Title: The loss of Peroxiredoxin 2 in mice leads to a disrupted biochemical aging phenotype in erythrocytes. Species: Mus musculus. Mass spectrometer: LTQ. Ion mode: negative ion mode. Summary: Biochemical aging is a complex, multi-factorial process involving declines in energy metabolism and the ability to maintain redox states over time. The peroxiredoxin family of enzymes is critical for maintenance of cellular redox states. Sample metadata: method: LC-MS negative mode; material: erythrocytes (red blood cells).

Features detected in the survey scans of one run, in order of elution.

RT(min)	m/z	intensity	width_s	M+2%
6.33	349.1	3.9e3	3	-
6.33	359.4	2.9e3	2	-
6.33	353.2	2.8e3	4	-
6.33	346.5	2.6e3	3	-
6.33	670.4	2.4e3	3	-
6.33	369.3	2.0e3	4	-
6.33	474.9	1.8e3	2	-
6.33	702.1	1.6e3	3	-
6.33	594.8	1.6e3	2	-
6.34	334.6	8.9e3	5	-
6.34	356.7	7.6e3	8	-
6.34	440.4	5.7e3	7	-
6.34	315.1	4.8e3	2	-
6.34	385.6	4.1e3	3	-
6.34	586.5	3.0e3	5	-
6.34	454.5	2.9e3	5	-
6.34	428.8	2.6e3	3	-
6.34	458.0	2.5e3	4	-
6.34	433.7	2.3e3	2	-
6.34	408.1	2.3e3	2	-
6.34	518.3	2.0e3	2	-
6.34	824.7	2.0e3	2	-
6.34	625.4	1.7e3	3	-
6.34	533.4	1.5e3	3	-
6.34	641.8	1.5e3	2	-
6.34	230.1	7.7e3	11	-
6.34	344.9	4.7e3	3	-
6.34	441.7	3.9e3	4	-
6.34	258.3	3.8e3	3	-
6.34	407.6	3.7e3	2	-
6.34	388.7	3.6e3	2	-
6.34	414.7	3.3e3	3	-
6.34	377.1	3.2e3	3	-
6.34	378.2	3.2e3	5	-
6.34	561.6	3.0e3	3	-
6.34	447.8	2.6e3	4	-
6.34	368.8	2.4e3	5	-
6.34	289.2	2.4e3	5	-
6.34	470.5	2.2e3	2	-
6.34	439.2	1.9e3	3	-
6.34	336.1	1.9e3	5	-
6.34	510.5	1.7e3	5	-
6.35	136.2	1.6e4	21	-
6.35	132.2	1.3e4	25	-
6.35	401.0	9.2e3	4	-
6.35	326.0	7.3e3	5	-
6.35	418.4	6.6e3	6	-
6.35	302.3	6.2e3	6	-
6.35	342.2	4.4e3	5	-
6.35	274.2	3.9e3	2	-
6.35	403.0	3.5e3	2	-
6.35	336.9	3.4e3	3	-
6.35	508.4	2.9e3	2	-
6.35	435.4	2.9e3	4	-
6.35	288.5	2.4e3	3	-
6.36	250.4	8.6e3	2	-
6.36	259.1	8.3e3	10	-
6.36	439.7	5.0e3	8	-
6.36	387.6	3.7e3	3	-
6.36	384.9	3.7e3	6	-
6.36	456.6	3.3e3	3	-
6.36	352.8	3.1e3	7	-
6.36	294.3	2.7e3	8	-
6.36	395.6	2.6e3	7	-
6.36	393.9	2.5e3	5	-
6.36	422.4	2.4e3	2	-
6.36	448.6	2.2e3	5	-
6.36	412.1	2.2e3	6	-
6.36	404.9	2.0e3	2	-
6.36	353.8	1.9e3	5	-
6.36	569.0	1.8e3	3	-
6.36	540.5	1.8e3	3	-
6.36	742.4	1.8e3	2	-
6.36	480.2	1.8e3	5	-
6.36	266.3	4.9e3	3	-
6.36	376.4	3.4e3	5	-
6.36	476.8	3.0e3	3	-
6.36	522.9	2.5e3	2	-
6.36	617.0	2.4e3	3	-
6.36	445.9	2.4e3	2	-
6.36	513.3	2.4e3	2	-
6.36	390.6	2.2e3	3	-
6.36	816.6	2.1e3	2	-
6.36	661.4	1.7e3	2	-
6.36	654.0	1.6e3	3	-
6.36	575.5	1.5e3	5	-
6.37	228.3	1.2e4	22	-
6.37	524.5	4.2e3	4	-
6.37	264.3	2.8e3	5	-
6.37	415.4	2.7e3	4	-
6.37	430.7	2.7e3	7	-
6.37	451.5	2.7e3	3	-
6.37	464.4	2.6e3	3	-
6.37	355.8	2.2e3	4	-
6.37	434.5	1.9e3	3	-
6.37	465.2	1.6e3	1	-
6.38	189.3	1.2e4	5	-
6.38	286.5	8.0e3	3	-
6.38	258.7	7.4e3	4	-
6.38	300.2	5.9e3	7	-
